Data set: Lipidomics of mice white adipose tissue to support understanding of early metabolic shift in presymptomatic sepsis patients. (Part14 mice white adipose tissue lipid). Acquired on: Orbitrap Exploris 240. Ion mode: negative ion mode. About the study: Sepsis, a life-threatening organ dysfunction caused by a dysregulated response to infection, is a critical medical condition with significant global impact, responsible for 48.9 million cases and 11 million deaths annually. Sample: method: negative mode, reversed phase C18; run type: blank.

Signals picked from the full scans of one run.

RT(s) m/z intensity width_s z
330 385.892 2.2e4 7 -
330 281.854 2.7e4 15 -
330 491.829 2.3e4 7 -
332 201.941 2.3e4 16 -
332 327.921 3.3e4 61 -
332 631.818 2.3e4 4 -
333 346.881 3.1e4 28 -
333 492.831 2.9e4 32 -
333 564.149 2.3e4 7 -
334 291.200 2.4e4 27 -
335 603.810 2.6e4 17 -
335 621.789 2.5e4 16 -
336 774.745 2.3e4 6 -
336 211.949 2.3e4 9 -
337 588.820 3.0e4 8 -
337 507.802 2.7e4 4 -
338 576.175 2.8e4 11 -
338 628.806 2.3e4 25 -
338 227.931 2.2e4 5 -
338 755.759 2.2e4 14 -
338 233.155 2.3e4 3 -
338 254.917 2.2e4 5 -
339 450.845 2.9e4 36 -
339 384.875 2.9e4 34 -
339 656.807 2.4e4 11 -
340 206.966 2.9e4 9 -
340 280.825 2.5e4 14 -
340 680.757 2.7e4 10 -
341 201.822 2.2e4 27 -
341 233.930 2.2e4 17 -
342 313.856 2.9e4 27 -
342 316.948 2.4e4 24 -
343 722.795 2.9e4 23 -
343 361.889 2.6e4 21 -
343 541.839 2.5e4 13 -
343 784.764 2.3e4 6 -
343 411.881 2.3e4 17 -
344 850.039 5.0e4 11 -
344 716.777 2.5e4 13 -
344 827.983 4.9e4 9 -
